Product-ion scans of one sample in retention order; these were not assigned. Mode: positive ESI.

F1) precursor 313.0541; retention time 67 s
121.0528 725
136.9598 659
158.9885 895
211.9729 693
217.0533 440
240.1467 446
242.8968 404
253.2720 406
258.1469 911
271.8968 499
286.1471 554
292.9870 649
293.2098 999
295.1758 866

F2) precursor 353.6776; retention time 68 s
165.0181 678
165.9989 91
214.9447 999
215.9995 85
216.9246 116
264.9602 83
285.0275 771
286.0971 134
286.9463 164
320.9613 182
321.1455 71
334.1348 189
337.3033 66
338.0011 59

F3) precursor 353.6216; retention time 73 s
165.0246 697
165.9427 97
214.9423 999
215.9600 293
216.9076 196
285.0026 986
285.9634 150
286.9877 320
311.0052 117
320.9486 271
334.1005 315
335.1171 269
336.1389 190
337.0502 152

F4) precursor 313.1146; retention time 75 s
111.1186 574
131.0213 333
172.0749 419
195.0845 326
211.9279 464
219.1971 426
225.0533 542
239.2034 816
257.0961 735
267.1152 441
268.0532 368
278.3030 999
296.1442 435
297.0738 637

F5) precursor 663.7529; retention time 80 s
336.1190 148
482.9908 62
495.2425 235
496.1478 81
550.1619 75
551.2666 999
552.2357 354
552.6991 95
564.3656 87
607.2806 870
608.2723 380
608.4338 63
609.2406 98
646.8981 62

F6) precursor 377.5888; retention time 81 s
135.0092 114
157.0255 314
159.1132 244
171.0517 145
185.1024 125
197.1000 179
198.1033 129
224.2533 128
226.1004 210
251.1325 999
252.1725 153
253.1083 149
361.0821 113
361.3717 136

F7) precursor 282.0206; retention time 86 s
109.0844 176
135.0455 505
163.0627 413
179.9466 621
181.1416 235
191.1900 139
245.2675 174
247.1749 823
254.1802 212
262.0909 349
262.8419 172
263.1588 999
264.1469 218
265.1298 991

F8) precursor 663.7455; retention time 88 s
334.2093 67
336.0587 86
407.0218 61
449.3034 60
495.2363 429
496.2776 114
549.1815 106
551.2617 866
552.2178 499
553.3206 81
607.3243 999
608.3522 351
609.1398 63
614.3474 63

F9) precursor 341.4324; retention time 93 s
110.0770 731
137.0539 612
190.8661 976
193.2400 691
206.9339 721
207.0979 566
211.0844 939
218.9953 603
272.2092 646
281.9906 679
284.1786 741
297.0812 681
298.3653 999
321.9684 712

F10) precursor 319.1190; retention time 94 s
165.0240 483
181.0351 999
182.0530 240
211.1022 130
221.9745 212
249.1473 157
250.9972 319
276.2667 122
283.0507 219
287.0189 258
289.8381 141
299.0635 651
300.2148 447
301.0940 160

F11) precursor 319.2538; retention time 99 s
165.0200 568
181.0450 999
183.9905 142
197.0844 98
211.0636 464
241.1362 144
249.8970 102
250.9596 418
269.0845 102
282.0843 104
290.1781 110
300.0929 353
301.0223 488
302.0796 523

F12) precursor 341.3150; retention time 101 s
124.1469 310
129.1158 489
151.0347 360
220.1157 529
227.1158 383
263.0532 875
267.2752 456
282.2833 478
284.0529 341
304.1842 513
317.9583 359
320.1782 323
322.1022 999
323.3121 358

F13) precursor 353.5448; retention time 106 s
165.0014 999
185.0850 154
214.9692 821
215.9290 127
216.9247 288
284.9631 885
286.0279 147
287.0157 424
302.1779 106
307.0280 96
321.0322 224
334.1623 190
334.9932 208
337.1098 250

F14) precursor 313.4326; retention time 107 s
100.0500 332
109.0878 501
150.8656 297
211.0530 376
238.9012 377
257.1224 340
261.2715 293
269.2477 336
277.3061 316
289.7718 355
294.2269 360
294.9451 999
295.2329 676
296.2715 688

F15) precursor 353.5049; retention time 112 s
165.0149 796
214.9626 999
216.9694 352
284.9346 268
285.1259 323
286.9614 162
295.0845 66
312.9342 63
318.7782 67
320.9857 205
334.0663 421
334.8029 73
335.0262 67
335.2095 64

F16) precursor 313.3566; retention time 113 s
150.9283 287
159.1471 316
228.2667 395
229.0859 308
240.1159 299
248.9592 305
254.1014 271
258.9618 414
281.9941 303
294.2316 531
295.2893 271
296.3638 999
297.2318 450
303.1469 318

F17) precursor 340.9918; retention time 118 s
109.0495 616
123.1575 892
168.1782 999
205.0840 373
224.7409 422
239.2518 390
244.0219 386
245.0844 391
251.0551 839
265.1013 379
266.1732 378
304.3035 368
322.1946 871
324.1469 331

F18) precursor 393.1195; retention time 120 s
198.9659 475
240.1154 276
251.0509 601
268.1309 999
269.2726 588
278.8970 382
309.1486 370
331.2665 467
335.2257 313
374.2317 274
375.1131 439
375.2782 513
376.0640 390
376.3415 542

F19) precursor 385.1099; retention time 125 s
175.2102 401
218.2717 381
243.1900 454
283.2986 352
309.0866 767
311.9911 355
321.2229 733
331.1741 631
349.1622 999
355.3263 388
356.1757 458
365.1785 376
367.2571 968
381.0546 444

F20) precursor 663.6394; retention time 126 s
386.9662 74
449.1884 87
495.2291 256
496.3438 135
549.2357 78
550.3292 71
551.3050 999
552.2113 245
552.4159 116
607.2687 983
607.4968 218
608.2553 235
615.8340 82
617.1700 77

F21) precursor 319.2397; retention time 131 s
156.1467 145
164.9082 607
165.1614 175
180.9866 999
201.0531 152
210.9908 246
251.0350 750
251.9779 111
265.1240 185
273.0533 134
288.0375 287
288.9904 146
299.2007 305
301.0970 779

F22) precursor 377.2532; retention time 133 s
154.8660 176
157.0658 311
159.0923 276
171.0815 211
195.0385 438
197.0736 501
211.1434 187
251.1476 999
252.0729 154
265.0249 258
307.1155 202
359.2228 267
361.1681 181
364.0531 170

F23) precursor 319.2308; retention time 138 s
162.0524 57
181.0213 999
182.0121 83
205.0607 67
216.0531 83
235.2094 116
251.0049 255
257.0531 138
282.8821 141
290.0883 326
299.1265 275
300.1652 207
301.1482 209
302.1564 85

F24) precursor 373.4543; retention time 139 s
173.8969 49
216.7718 42
221.2407 66
292.8347 53
309.1781 49
313.0991 999
314.0795 210
349.8374 65
355.0257 65
355.2521 62
356.0115 188
357.0852 51

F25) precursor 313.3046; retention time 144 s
116.9905 399
131.0823 330
168.1442 317
169.0683 690
194.0846 303
238.0403 644
251.0962 527
254.1781 447
256.0241 320
257.2270 999
266.1468 726
269.0352 501
274.0530 482
284.0844 419

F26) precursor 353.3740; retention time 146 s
165.0240 963
214.9631 999
215.9362 172
217.0619 205
272.1141 235
278.9282 152
285.0276 799
286.9841 227
310.9689 352
313.9593 147
321.0479 469
331.0530 174
334.0798 377
335.1308 217

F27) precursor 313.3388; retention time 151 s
107.1469 653
145.0843 662
187.0758 839
198.9626 800
220.2717 597
229.9660 803
230.1211 578
257.1710 585
268.2094 837
270.7407 723
277.0588 679
293.0957 545
295.8666 773
296.3443 999

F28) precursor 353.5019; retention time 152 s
135.1778 80
165.0328 533
166.0512 79
210.1467 110
214.9970 999
215.9673 146
216.9955 218
255.0843 89
285.0035 665
285.9360 372
287.0013 179
321.0828 276
325.0053 83
334.0094 227

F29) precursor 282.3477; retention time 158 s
123.0579 151
136.9911 163
149.0576 263
150.0217 115
151.0535 127
162.0843 171
163.0848 202
191.0800 159
210.9289 197
226.1357 169
247.1850 888
263.1998 200
263.9973 160
265.1865 999

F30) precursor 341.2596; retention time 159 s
151.8343 910
162.9796 546
171.0202 590
202.9449 960
247.1916 593
255.2720 659
265.1980 614
283.2096 611
299.7814 544
310.0277 659
312.1156 433
322.2118 975
323.2051 767
325.2162 999

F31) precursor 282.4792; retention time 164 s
111.0906 228
136.9609 286
149.1710 184
151.1721 164
163.1160 199
168.8346 162
181.0533 118
240.0530 154
247.2440 806
263.2178 107
264.1621 269
265.2300 999
266.2405 230
280.2719 187

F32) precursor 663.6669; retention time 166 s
336.1645 109
495.3091 239
496.2990 111
500.9917 173
529.0925 93
533.8812 94
549.3887 151
551.2400 999
552.1690 247
552.4918 92
607.2800 961
608.1779 232
608.3811 160
626.1724 168

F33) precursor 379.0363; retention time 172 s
157.0428 306
159.1618 636
171.1472 961
199.0738 336
224.8364 339
227.0327 328
251.0921 781
252.2069 999
253.1498 913
288.0218 331
295.2006 967
308.1481 282
333.1469 364
334.0422 702

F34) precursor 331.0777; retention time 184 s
169.0698 131
268.0636 58
311.1414 136
313.1520 999
313.3495 228
314.2715 65

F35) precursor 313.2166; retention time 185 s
145.1764 460
161.9280 538
163.1091 346
205.0526 397
215.1468 347
227.2313 380
228.2717 391
257.3177 613
267.2441 999
282.1155 377
294.0526 348
294.9244 371
295.2629 323
296.2860 320

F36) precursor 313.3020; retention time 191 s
111.1049 374
133.0901 521
140.0218 518
215.0420 638
239.0472 318
243.0844 300
266.7119 349
269.1155 291
279.1155 489
280.0530 349
294.0895 999
295.1274 603
296.2801 347
297.9505 360

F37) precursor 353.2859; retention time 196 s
165.0361 602
174.0220 103
214.9690 999
222.1467 90
285.0067 759
285.9801 112
290.9282 75
292.9282 71
298.1475 116
307.9924 121
320.9865 100
334.1112 378
334.9799 125
335.1456 90

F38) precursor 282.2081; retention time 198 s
121.0714 226
123.1054 165
125.1350 156
136.1779 136
167.0154 214
177.1444 197
179.9663 269
198.1994 166
209.1262 139
232.0530 145
247.2304 999
263.1884 226
264.1959 388
265.1483 455

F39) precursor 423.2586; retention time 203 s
279.0418 417
283.9291 405
284.1818 999
295.0430 532
310.9600 439
312.0572 655
336.2719 379
348.3658 545
359.8656 419
387.2181 425
393.1469 475
394.1466 428
404.2689 723
407.2721 493

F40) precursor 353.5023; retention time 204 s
164.9992 851
214.9048 644
217.0020 173
241.1045 130
285.0143 999
286.9648 370
295.0800 145
311.9284 124
320.8915 319
331.9941 246
334.0104 369
334.2688 161
335.2322 203
336.0379 227

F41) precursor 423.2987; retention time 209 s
133.1155 356
178.9925 376
230.9282 383
301.1992 697
310.1447 454
331.2725 685
366.2406 450
379.9595 633
393.1482 358
398.2487 901
404.2268 396
405.1908 999
406.2181 681
407.1531 614

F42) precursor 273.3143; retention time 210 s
133.0532 169
155.1537 163
159.0531 390
164.0842 159
195.0602 228
209.0455 237
210.9846 200
229.8030 105
235.0569 130
237.0835 380
242.8969 134
254.9820 999
255.9941 222
257.1779 140

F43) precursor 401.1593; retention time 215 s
133.0531 652
144.9962 585
145.1871 605
151.1155 481
163.0510 617
177.1031 500
189.0490 450
207.0264 503
251.0569 792
259.0886 419
295.0664 999
357.2004 680
383.1475 515
383.9918 433

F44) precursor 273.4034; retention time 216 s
153.0530 296
154.9906 303
161.0403 257
181.0068 405
191.9907 168
203.8342 108
208.1468 360
209.0218 167
214.1462 92
229.0533 194
239.1465 224
240.9905 204
255.0251 999
257.9276 112

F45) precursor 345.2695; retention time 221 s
169.0623 196
313.0506 999
314.0501 196
327.1111 60

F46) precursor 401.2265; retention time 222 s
133.0768 756
145.0389 253
177.0527 246
189.0771 305
195.1022 306
207.0704 261
251.0546 223
295.1107 327
311.0170 312
313.1249 999
339.0302 365
357.1913 480
383.1178 370
384.0905 286

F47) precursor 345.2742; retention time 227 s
169.0360 107
313.0940 999
314.0771 185
327.1079 155
328.1434 85

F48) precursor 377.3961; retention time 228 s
243.0173 999
243.9891 183
359.0896 221

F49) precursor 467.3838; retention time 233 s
256.9212 242
261.0224 252
274.9595 377
345.0219 228
361.1467 346
417.3345 245
423.2233 940
431.1063 234
437.1077 285
441.0110 275
448.2721 999
449.1393 294
450.1883 364
451.1154 318

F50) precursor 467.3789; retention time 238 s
183.0845 487
262.2094 380
263.0465 370
307.1072 676
317.0615 313
334.0609 654
354.1351 404
404.0531 519
423.1433 999
429.1154 310
448.1512 559
449.0128 888
450.0786 858
451.2555 480

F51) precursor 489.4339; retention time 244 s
145.0215 339
177.0733 523
189.1043 515
207.1424 230
215.1039 435
221.0663 398
239.2147 485
251.0767 429
295.1071 605
339.1550 324
383.1434 226
401.1539 898
402.2183 276
445.2235 999

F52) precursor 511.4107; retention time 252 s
264.0219 310
317.0876 335
321.9319 374
363.1456 347
422.1099 439
423.0799 429
449.8657 366
467.1989 566
478.2419 362
489.2838 371
492.0945 999
493.1938 433
493.4655 277
494.2045 424

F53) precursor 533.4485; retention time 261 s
177.1426 863
215.0494 420
239.0740 789
251.1302 361
283.1614 799
295.1720 357
302.9285 435
357.1790 310
401.1883 497
427.2257 546
445.2208 999
469.9218 346
489.2207 985
515.1081 495

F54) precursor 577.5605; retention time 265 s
177.0831 504
189.0907 546
215.1085 403
221.1091 373
239.1127 851
259.1397 378
283.0945 999
295.1207 743
383.2243 567
426.2147 366
445.3235 347
471.1810 365
489.2454 729
533.2545 853

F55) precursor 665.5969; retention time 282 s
215.0821 390
265.0552 506
295.1113 320
427.3097 369
471.1663 283
514.8381 278
533.2020 289
552.3497 439
577.2332 999
607.2982 286
608.3401 744
620.0726 277
621.2361 695
647.2814 293

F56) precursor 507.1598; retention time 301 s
264.9974 999
266.0127 134
489.2281 354
490.1861 115

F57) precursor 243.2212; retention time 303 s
128.9716 181
131.9493 252
168.0361 428
171.8344 231
172.1349 333
174.0506 373
186.0488 449
186.9853 230
195.1142 211
196.9607 332
206.0684 999
223.2201 589
223.9965 296
225.0646 381

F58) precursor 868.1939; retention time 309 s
704.3912 59
720.3964 115
721.4172 78
722.3884 189
723.3995 83
850.4584 999
851.4865 485
852.4358 68
865.4291 75
866.4580 206

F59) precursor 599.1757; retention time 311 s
439.9280 154
474.4282 187
499.1207 161
525.0857 167
532.2126 159
539.0759 153
551.1371 188
551.9736 219
555.1288 216
558.5031 183
569.6235 164
580.2316 504
581.1384 999
582.0256 174

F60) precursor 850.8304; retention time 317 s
396.3167 269
397.3155 69
558.2861 54
704.4299 999
705.3842 492
706.3669 109

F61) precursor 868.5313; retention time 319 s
396.3295 129
412.3292 77
414.3644 277
720.4872 241
721.4780 133
722.4306 999
723.4095 453
724.4172 96
850.5022 154
851.5463 101
862.4706 118
863.4763 115
864.5373 65
866.4707 740

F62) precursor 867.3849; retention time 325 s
394.3203 82
412.2906 345
413.3043 71
414.3103 212
576.2782 96
720.3799 999
721.4113 431
722.3989 966
723.4101 391
850.4283 153

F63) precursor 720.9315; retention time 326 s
394.2869 88
396.2667 61
412.3360 407
413.2743 102
414.3204 302
528.8970 51
560.3060 56
574.3176 827
575.2769 340
576.3042 999
577.3486 421
702.1782 40
704.2741 113

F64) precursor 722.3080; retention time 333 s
396.3919 42
412.2945 81
414.3134 335
415.3024 106
574.2900 49
576.3182 999
577.3069 341
578.3340 89
720.3807 133

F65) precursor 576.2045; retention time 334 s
368.3300 52
378.3121 324
379.3260 53
380.3539 105
396.2571 126
397.3521 66
398.3896 76
412.2818 172
414.3032 999
415.3592 277
557.1497 78
558.3197 724
559.2900 286
574.2747 97

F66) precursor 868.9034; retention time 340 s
414.3375 251
415.3279 60
722.4204 999
723.3943 439
724.3880 230
850.4901 105
851.4324 61
866.4811 195

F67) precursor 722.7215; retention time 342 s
380.2352 58
396.3114 102
398.2811 72
414.3080 365
415.3200 111
574.2303 62
575.2969 52
576.3357 999
577.3522 431
578.3348 83
704.3837 449
705.3470 254
706.2991 53
720.3812 187

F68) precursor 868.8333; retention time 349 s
380.3132 46
398.3583 693
399.3773 198
560.3586 60
561.3923 48
706.4398 999
707.4449 408
708.4410 120
722.4352 885
723.3992 448
724.4288 95

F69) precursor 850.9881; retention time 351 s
398.3167 186
560.3464 70
706.4133 999
707.3815 234

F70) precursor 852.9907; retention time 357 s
380.3390 46
398.3282 199
399.4167 61
706.4455 999
707.3917 369
708.4169 126

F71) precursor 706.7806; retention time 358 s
398.3400 384
399.3066 99
560.3064 999
561.3010 310
562.3328 74

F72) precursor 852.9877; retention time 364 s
398.3300 223
399.3258 84
704.5225 49
706.4356 999
707.3849 500
708.3707 100
850.4819 63

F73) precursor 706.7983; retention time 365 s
380.3456 67
398.3470 487
399.3247 113
560.3889 999
561.3467 314
562.3464 71

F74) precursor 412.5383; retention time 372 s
126.1378 304
143.0987 402
286.1409 438
328.2032 246
376.2690 298
382.3002 310
384.2687 665
385.2379 336
393.0411 294
394.2615 996
395.2364 755
396.2366 535
397.3351 450
410.2762 999

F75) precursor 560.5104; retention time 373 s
380.3214 194
396.2239 56
398.3265 999
399.2903 289
400.3454 45
541.2009 105
542.3059 191
543.2004 75
543.4397 59
544.2737 87

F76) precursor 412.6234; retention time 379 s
131.1003 204
145.1158 98
152.0607 111
173.0674 251
206.2180 169
207.0565 165
233.1177 151
234.1783 161
267.1899 624
368.2971 101
394.3444 151
396.2644 215
397.2455 999
398.2323 142

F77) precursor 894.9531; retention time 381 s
318.1016 232
334.0613 566
398.3600 263
578.1832 556
596.1789 478
614.1821 674
615.1729 276
706.4241 203
734.4269 929
735.4193 440
748.4536 999
749.4111 453
834.4677 653
835.4825 241

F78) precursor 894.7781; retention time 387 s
734.4293 50
748.4396 999
749.4191 447
750.4424 95
834.4719 93

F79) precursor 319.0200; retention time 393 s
181.0031 43
205.0470 42
216.9941 57
230.9854 68
249.0324 97
255.0474 48
257.0643 103
265.1141 86
267.0370 84
283.0563 567
284.0927 47
299.1259 151
301.0742 999
302.0715 79

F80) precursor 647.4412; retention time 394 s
500.3390 92
557.3558 269
558.2406 64
576.1786 59
585.2877 196
601.2878 133
603.2671 873
604.2903 268
605.2250 88
611.2722 86
619.2914 104
629.2864 999
630.2973 322
631.2885 46

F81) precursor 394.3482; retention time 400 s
145.0797 445
172.9226 313
193.1576 487
223.1268 457
267.1072 999
358.1438 401
363.1321 811
374.3961 310
376.2957 889
377.2062 700
377.9555 380
378.2313 352
379.1759 449
380.1766 341

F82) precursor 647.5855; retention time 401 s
557.3175 216
558.2656 131
575.3281 84
585.2601 183
601.3424 192
602.2993 77
603.2603 999
604.2786 262
605.2993 66
611.2578 78
619.3354 173
629.2874 845
630.2866 333
631.2368 95

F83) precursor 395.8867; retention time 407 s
126.0944 150
133.1028 149
145.0591 342
156.1157 130
173.0497 165
187.0959 135
206.2092 115
225.2614 157
269.1929 119
376.2488 234
378.1398 242
379.2545 156
380.2583 197
381.2404 999

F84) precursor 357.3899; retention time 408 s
211.0137 67
221.1248 49
269.0744 83
280.3029 56
283.1438 81
299.0474 999
299.9295 59
312.0981 54
313.0739 705
314.0865 99
321.2056 107
338.0164 58
339.2095 473
340.0547 62

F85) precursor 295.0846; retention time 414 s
109.0842 388
135.1440 98
137.0905 213
147.1032 179
153.0195 89
155.0206 556
175.0550 354
189.1299 158
193.0605 636
207.0755 169
208.0563 335
217.1548 133
263.0701 118
277.1693 999

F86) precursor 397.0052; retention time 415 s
143.0514 319
198.0854 313
199.0994 248
249.1058 210
253.2428 249
327.3229 615
377.2462 999
378.1938 309
379.2379 530
380.2564 356
381.2920 437
382.2932 561
387.9498 191
395.2342 198

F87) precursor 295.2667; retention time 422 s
109.1230 161
125.0589 62
137.0777 120
153.0643 70
155.0510 228
175.0997 94
189.1406 77
193.0572 283
208.0758 129
209.0679 999
210.1052 60
263.1192 109
277.1323 625
278.1551 53

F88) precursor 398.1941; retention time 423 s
167.0049 60
198.0450 70
255.0901 75
284.9954 67
304.1094 64
327.2159 86
361.0915 58
378.1396 178
379.1977 242
380.2735 133
381.2254 310
382.2585 241
388.6577 69
396.2982 999

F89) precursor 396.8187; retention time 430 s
169.0937 117
171.1302 185
181.0076 157
237.0841 251
253.1141 133
265.0742 207
303.2579 176
321.1347 306
335.1766 113
354.2489 209
377.2609 999
378.2259 395
379.0801 339
379.2767 156

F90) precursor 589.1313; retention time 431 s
279.1505 413
293.1597 544
295.2010 999
296.2228 231
322.1317 812
393.2602 222
409.2321 211
410.1931 265
443.1911 197
558.1078 196
569.2093 278
570.1990 780
571.2623 520
572.1854 456

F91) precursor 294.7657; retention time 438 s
109.1119 333
125.0299 371
137.0985 281
155.0492 500
161.1619 228
183.0396 395
189.0685 212
193.0320 381
207.0722 463
209.0871 360
217.0864 999
261.1473 310
263.1056 217
277.1674 404

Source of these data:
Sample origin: Fungi
Instrument: amaZon X
Preparation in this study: Crude extracts of fungal strains in pure culture analysed by UPLC-ESI-MS/MS on an amaZon X ion trap.
Sample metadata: method: UPLC-ESI-MS/MS, amaZon X; setting: root endosphere isolate; material: crude extract of pure fungal culture
Data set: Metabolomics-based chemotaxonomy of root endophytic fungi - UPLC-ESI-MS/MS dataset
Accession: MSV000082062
